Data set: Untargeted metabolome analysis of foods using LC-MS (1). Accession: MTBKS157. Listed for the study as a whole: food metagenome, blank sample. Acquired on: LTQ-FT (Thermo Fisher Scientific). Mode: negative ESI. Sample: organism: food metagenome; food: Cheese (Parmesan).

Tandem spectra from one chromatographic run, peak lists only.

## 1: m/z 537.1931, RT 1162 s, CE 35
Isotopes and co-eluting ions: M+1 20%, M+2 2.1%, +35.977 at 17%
strong (>30%): 436.2450 437.2685
medium (5-30%): 345.0480
weak (<5%): 220.0565 345.9725 418.2281 419.1874 519.0495

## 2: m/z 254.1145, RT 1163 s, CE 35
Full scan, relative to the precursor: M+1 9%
strong (>30%): 154.0880 174.1249 210.0903 236.1693
medium (5-30%): 110.0607 117.0267 156.0747 165.0784 191.9206 193.1103
weak (<5%): 163.9812

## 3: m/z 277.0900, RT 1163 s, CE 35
strong (>30%): 127.9351 259.0377
medium (5-30%): 114.0165 171.0781 208.8165 233.1606 241.1270
weak (<5%): 106.8949 147.9213 169.0167 219.0970

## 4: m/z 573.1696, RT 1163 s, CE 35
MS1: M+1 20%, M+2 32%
strong (>30%): 537.0731
medium (5-30%): 441.1003 442.2047 504.6107
weak (<5%): 474.1701 526.8023 554.3512

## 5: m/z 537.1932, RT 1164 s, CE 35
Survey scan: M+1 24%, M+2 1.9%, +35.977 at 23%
strong (>30%): 436.2043 437.1807
weak (<5%): 219.9612 226.0026 334.2234 345.0577 346.1079 418.3229 491.8209 519.2087

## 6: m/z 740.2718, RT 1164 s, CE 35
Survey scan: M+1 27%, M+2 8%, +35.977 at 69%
strong (>30%): 639.2392 640.2572
medium (5-30%): 579.2243 580.3749 621.2469 622.3232
weak (<5%): 722.3453 723.2698

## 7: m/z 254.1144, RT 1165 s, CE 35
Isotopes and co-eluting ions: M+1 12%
strong (>30%): 154.0566 174.0477 210.0995 236.1756
medium (5-30%): 110.0352 117.0486 155.9903 165.1371 191.8958 193.1475
weak (<5%): 116.0347 138.0492 164.0085 218.1265

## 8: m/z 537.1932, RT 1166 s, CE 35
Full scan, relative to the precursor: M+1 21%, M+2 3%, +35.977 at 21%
strong (>30%): 436.1928 437.2573
medium (5-30%): 344.9451
weak (<5%): 219.9749 346.0761 418.1279

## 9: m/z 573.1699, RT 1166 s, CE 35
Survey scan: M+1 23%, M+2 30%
strong (>30%): 537.1229
medium (5-30%): 441.1544 504.6920
weak (<5%): 442.3407 474.1588

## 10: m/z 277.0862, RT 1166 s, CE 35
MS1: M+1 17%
strong (>30%): 127.9931 259.0855
medium (5-30%): 113.9924 171.0056 208.8260 233.1994 241.0007
weak (<5%): 107.0386 148.0427

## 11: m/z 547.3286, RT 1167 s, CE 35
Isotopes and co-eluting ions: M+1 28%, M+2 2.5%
strong (>30%): 285.1429 416.1497 417.1373
medium (5-30%): 286.1803
weak (<5%): 502.3336

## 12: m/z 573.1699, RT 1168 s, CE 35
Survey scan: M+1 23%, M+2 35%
strong (>30%): 537.1430
medium (5-30%): 441.0800
weak (<5%): 442.1885 474.3667 504.7543 527.0319 554.3903

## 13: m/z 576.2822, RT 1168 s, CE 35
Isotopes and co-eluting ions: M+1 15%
strong (>30%): 400.9114 445.0399 538.2981
medium (5-30%): 316.0742 508.8112 518.6584
weak (<5%): 314.0598 365.0510 413.0956 439.7812 443.8129 447.4072 459.9826 496.3128 515.4254 529.6810 530.2960 540.3754

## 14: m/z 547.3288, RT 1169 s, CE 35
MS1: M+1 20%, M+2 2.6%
strong (>30%): 416.1475 417.1611
medium (5-30%): 285.1511 286.2844

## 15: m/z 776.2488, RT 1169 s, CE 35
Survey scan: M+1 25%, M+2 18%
strong (>30%): 520.9961 609.4640 659.3259 740.9432 741.5724
medium (5-30%): 359.7074 433.5025 441.2366 562.9378 571.7156 625.9241 631.5411 648.9849 660.9291 676.2606 686.0939 700.7081 708.8340 728.7243 730.7844 759.3879
weak (<5%): 687.2410

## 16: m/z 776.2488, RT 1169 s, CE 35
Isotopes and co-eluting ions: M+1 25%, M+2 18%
strong (>30%): 646.8449 740.3328
medium (5-30%): 351.3186 394.3040 528.5727 608.8571 610.7271 641.9902 678.5861 694.0040 701.8757 709.8007 718.0671 731.5743 742.1923 755.0721 760.8440 769.3610
weak (<5%): 531.1011 651.4409 659.9555 706.4295

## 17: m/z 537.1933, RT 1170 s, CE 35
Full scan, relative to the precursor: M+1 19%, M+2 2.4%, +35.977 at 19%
strong (>30%): 436.2012
weak (<5%): 219.9839 345.0197 376.2087 418.1161

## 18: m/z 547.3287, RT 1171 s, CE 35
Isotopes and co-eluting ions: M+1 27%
strong (>30%): 416.0997 417.2234
medium (5-30%): 285.1835 286.2562
weak (<5%): 458.0274 511.9698

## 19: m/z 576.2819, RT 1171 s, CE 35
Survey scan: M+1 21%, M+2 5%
strong (>30%): 400.8947 445.0418 538.1966
medium (5-30%): 316.1733 529.7994 540.1523
weak (<5%): 254.1882 344.9916 350.8525 354.1283 439.7106 442.3826 461.0472 469.1157 506.9119 507.8510 508.9788 518.8759 540.9450 567.9109

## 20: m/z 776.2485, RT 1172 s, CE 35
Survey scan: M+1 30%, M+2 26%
strong (>30%): 731.8995 740.3210
medium (5-30%): 387.8253 446.8363 575.3953 646.0575 651.9725 660.0993 662.1545 669.4357 670.7816 709.9620 720.0391 736.2675 741.7332 759.6885
weak (<5%): 625.5469 687.7766 718.0972 725.7443 742.4871 760.5932

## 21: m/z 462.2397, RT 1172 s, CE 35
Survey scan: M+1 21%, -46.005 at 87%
strong (>30%): 331.1368 416.1380
medium (5-30%): 285.3020
weak (<5%): 346.0563 372.2179 394.0839 402.0897 444.0105

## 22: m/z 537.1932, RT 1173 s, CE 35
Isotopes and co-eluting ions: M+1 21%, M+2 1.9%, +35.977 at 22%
strong (>30%): 436.1600
medium (5-30%): 345.0259
weak (<5%): 219.8380 376.2288 418.1530

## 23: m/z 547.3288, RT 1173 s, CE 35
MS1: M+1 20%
strong (>30%): 285.1711 416.1405

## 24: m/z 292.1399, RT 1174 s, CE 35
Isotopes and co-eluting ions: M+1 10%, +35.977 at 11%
strong (>30%): 130.0831 202.0594 244.1423
medium (5-30%): 100.9134 160.8815 172.1147 214.2140 232.1425 274.1540
weak (<5%): 88.8686 180.0803 220.0277 242.2006 246.1500 256.0305

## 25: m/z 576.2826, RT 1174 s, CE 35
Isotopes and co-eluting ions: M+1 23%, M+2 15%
strong (>30%): 400.9346 444.9444 538.2753
medium (5-30%): 316.2120 443.2981 530.0473
weak (<5%): 458.1300 461.2823 508.2143 516.6107 540.0767 557.9345

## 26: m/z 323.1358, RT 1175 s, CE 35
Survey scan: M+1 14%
strong (>30%): 146.0046 207.9861
medium (5-30%): 163.8681 211.1022 233.0972 251.1926 254.8615
weak (<5%): 165.1109 224.9588 277.2552 285.2596 305.0375

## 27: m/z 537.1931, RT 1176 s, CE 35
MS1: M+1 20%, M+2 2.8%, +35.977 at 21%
strong (>30%): 436.1733
medium (5-30%): 345.0607
weak (<5%): 219.9185 376.2580 418.1805

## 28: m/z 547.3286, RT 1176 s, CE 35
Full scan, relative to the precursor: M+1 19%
strong (>30%): 285.2524 416.2031

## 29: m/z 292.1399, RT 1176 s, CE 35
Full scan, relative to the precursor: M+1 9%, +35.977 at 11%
strong (>30%): 202.0941 244.1474
medium (5-30%): 101.0048 130.0088 161.0078 172.1582 214.0280 232.0466 242.1880 274.1532
weak (<5%): 88.9822 118.9022 142.0697 220.0697 224.0785 234.8076 256.0377

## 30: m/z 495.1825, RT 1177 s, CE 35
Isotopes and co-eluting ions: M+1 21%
strong (>30%): 219.9108 274.0927 345.0029 394.2594 405.1287
medium (5-30%): 225.7685 379.0416 449.0394 477.2719
weak (<5%): 151.9039 184.0313 224.0513 327.1652 342.0997 348.0546 363.7091 387.2100 426.4774 427.2246 459.2501 476.1981

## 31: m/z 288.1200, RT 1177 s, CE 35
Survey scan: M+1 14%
strong (>30%): 127.0678 142.0109 270.1879
medium (5-30%): 123.9831 145.0147 158.9954 181.0426 252.1289
weak (<5%): 128.0017 137.0458 184.9988 198.0608 219.9939 226.1334 242.1428 244.0438

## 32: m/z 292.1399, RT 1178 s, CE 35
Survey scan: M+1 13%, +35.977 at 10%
strong (>30%): 202.1007 244.1035
medium (5-30%): 100.9657 130.0206 160.9594 172.1577 214.0840 232.1015 242.1724 274.2264
weak (<5%): 88.9372 118.9963 142.9284 224.0483 250.2222

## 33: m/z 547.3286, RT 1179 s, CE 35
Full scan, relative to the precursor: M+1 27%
strong (>30%): 285.1283 416.2161
weak (<5%): 501.0748

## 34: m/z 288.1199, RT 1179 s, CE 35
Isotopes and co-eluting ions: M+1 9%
strong (>30%): 126.9568 141.9576 270.1043
medium (5-30%): 123.9626 145.0582 181.1324
weak (<5%): 108.9967 127.9925 137.0740 159.1225 185.0625 198.0847 220.1264 226.1223 242.1282 252.1591

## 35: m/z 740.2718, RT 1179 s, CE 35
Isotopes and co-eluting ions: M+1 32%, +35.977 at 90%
strong (>30%): 639.2591
medium (5-30%): 579.4080 621.3499
weak (<5%): 721.9727

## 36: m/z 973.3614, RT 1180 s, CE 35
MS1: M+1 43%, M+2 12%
strong (>30%): 597.3533 698.2789 883.3069
weak (<5%): 579.2767 680.1991 823.3733

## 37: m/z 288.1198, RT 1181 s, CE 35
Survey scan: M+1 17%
strong (>30%): 126.9263 141.9442 270.1392
medium (5-30%): 123.9381 145.0910 181.1163
weak (<5%): 109.0236 128.0083 137.0185 141.0854 158.9734 185.0542 226.1408 252.0825

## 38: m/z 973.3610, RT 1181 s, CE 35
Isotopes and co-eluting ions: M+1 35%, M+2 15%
strong (>30%): 597.3517 698.2676 883.3824
weak (<5%): 579.4442 823.3649

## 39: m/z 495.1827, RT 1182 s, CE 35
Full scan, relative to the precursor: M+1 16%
strong (>30%): 219.8453 274.1596 345.1174 394.1522 404.8969
medium (5-30%): 152.0172 184.0330 344.3394 364.2547 366.6968 376.0717 377.1323 379.2941 410.9227 421.1394 426.8376 430.2326 449.0586 457.2760 459.2156 476.2700
weak (<5%): 292.1237

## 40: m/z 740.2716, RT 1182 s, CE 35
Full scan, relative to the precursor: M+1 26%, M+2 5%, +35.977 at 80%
strong (>30%): 639.2755
medium (5-30%): 579.3544 621.1863

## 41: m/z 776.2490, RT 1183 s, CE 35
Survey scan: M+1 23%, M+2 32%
strong (>30%): 740.1780
medium (5-30%): 298.1649 644.5266 650.6773 659.8403 694.1506 708.1497 730.2411 731.5035 758.2197
weak (<5%): 329.0522 530.2152 595.0245 640.0683 685.1212 718.1270

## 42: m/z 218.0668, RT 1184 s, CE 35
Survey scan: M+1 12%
strong (>30%): 127.9381 200.0705
medium (5-30%): 88.9609 174.1398
weak (<5%): 146.0366

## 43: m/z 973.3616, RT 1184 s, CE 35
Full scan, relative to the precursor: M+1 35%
strong (>30%): 597.3420 698.2700 883.3515
weak (<5%): 823.4386

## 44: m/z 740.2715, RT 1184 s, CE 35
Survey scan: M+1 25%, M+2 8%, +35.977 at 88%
strong (>30%): 639.2327
medium (5-30%): 579.3447 621.1871

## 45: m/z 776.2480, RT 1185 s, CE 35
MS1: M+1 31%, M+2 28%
strong (>30%): 740.1177
medium (5-30%): 485.4459 557.1780 614.8201 630.2536 636.3544 685.9833 718.1061 729.7403
weak (<5%): 250.2853 331.0514 391.1926 648.1715 738.0354 740.7449 758.2993

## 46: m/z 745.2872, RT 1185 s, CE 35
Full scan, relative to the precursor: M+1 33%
strong (>30%): 274.0892 454.3448
medium (5-30%): 256.1107 470.4041 505.2800 521.2859 547.7787 610.2940 619.2890 685.2532 688.2730 698.9636 701.6260 709.0305 727.1740
weak (<5%): 398.3002 673.3499 700.5936 706.9539 707.9543

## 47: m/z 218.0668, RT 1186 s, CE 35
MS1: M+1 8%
strong (>30%): 127.9572 199.9792
medium (5-30%): 88.9985
weak (<5%): 146.0627 174.0883

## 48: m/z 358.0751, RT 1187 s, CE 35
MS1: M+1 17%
strong (>30%): 218.0719 240.0915
medium (5-30%): 300.0444
weak (<5%): 229.0865 298.0674 340.1117

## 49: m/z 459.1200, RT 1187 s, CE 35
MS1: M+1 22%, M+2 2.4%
strong (>30%): 218.0736
medium (5-30%): 200.0689 240.1275 330.0823 441.2353
weak (<5%): 222.0285 423.2894

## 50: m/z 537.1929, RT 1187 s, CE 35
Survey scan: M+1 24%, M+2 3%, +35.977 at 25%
strong (>30%): 436.1965 437.2637
medium (5-30%): 344.8895 346.1666 377.2736 419.1013
weak (<5%): 219.9759 221.0455 226.0254 334.0797 418.1223 420.2382 492.0992 502.0941

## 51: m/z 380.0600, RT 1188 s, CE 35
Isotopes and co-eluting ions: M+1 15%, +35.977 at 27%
strong (>30%): 262.1432 362.1847
medium (5-30%): 116.9306 218.1600 240.0959 290.0706 344.1985
weak (<5%): 127.8997 200.0164 251.0661 308.1685 334.1072 336.0417

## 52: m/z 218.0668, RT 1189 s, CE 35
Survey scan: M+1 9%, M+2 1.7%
strong (>30%): 128.0514 199.9744
medium (5-30%): 88.9733 174.0370
weak (<5%): 146.0408

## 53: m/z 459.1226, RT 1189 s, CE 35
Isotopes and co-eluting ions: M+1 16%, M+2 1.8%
strong (>30%): 218.1118
medium (5-30%): 200.0531 240.0383 330.0903
weak (<5%): 222.0977 441.2177

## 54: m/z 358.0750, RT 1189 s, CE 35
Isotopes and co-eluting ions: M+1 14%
strong (>30%): 218.0672 240.1145
weak (<5%): 200.0932 229.0442 298.1202 300.0461 340.1057

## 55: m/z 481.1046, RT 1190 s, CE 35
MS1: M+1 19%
strong (>30%): 218.0325 352.0640 463.1261
medium (5-30%): 200.0170 240.0241 391.2055
weak (<5%): 445.1975

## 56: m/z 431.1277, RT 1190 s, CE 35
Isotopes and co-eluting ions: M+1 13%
strong (>30%): 218.0822 240.1080
medium (5-30%): 127.9166 190.0837 200.0274 222.1619 302.0947 413.1588
weak (<5%): 341.1491 387.2273

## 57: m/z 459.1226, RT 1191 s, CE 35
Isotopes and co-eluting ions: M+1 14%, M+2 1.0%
strong (>30%): 218.0392
medium (5-30%): 199.9829 240.1106 330.1117
weak (<5%): 222.0152 441.1003

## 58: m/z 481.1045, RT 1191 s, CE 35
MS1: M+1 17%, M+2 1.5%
strong (>30%): 218.0434 352.1376 463.2470
medium (5-30%): 200.0972 391.1639
weak (<5%): 240.1029 445.1901

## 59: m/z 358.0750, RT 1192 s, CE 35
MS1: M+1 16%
strong (>30%): 218.0722 240.0328
weak (<5%): 298.1757

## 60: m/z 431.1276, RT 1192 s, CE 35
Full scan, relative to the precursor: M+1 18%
strong (>30%): 218.0884 240.0351
medium (5-30%): 127.9283 190.0937 200.0886 222.0839 302.0576 413.1198
weak (<5%): 146.0567 341.1214 387.1610

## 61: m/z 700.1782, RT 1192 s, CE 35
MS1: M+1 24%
strong (>30%): 481.1666
weak (<5%): 598.0476 663.9913

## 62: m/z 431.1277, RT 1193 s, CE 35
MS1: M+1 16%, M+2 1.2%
strong (>30%): 218.0751 240.0444
medium (5-30%): 128.0638 190.0811 200.0944 222.1222 302.0808 413.1760
weak (<5%): 341.1956 387.0640

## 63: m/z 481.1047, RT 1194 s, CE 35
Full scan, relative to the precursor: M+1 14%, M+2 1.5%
strong (>30%): 218.1568 352.0949 463.2100
medium (5-30%): 199.9937 391.1752
weak (<5%): 240.1157 409.2161
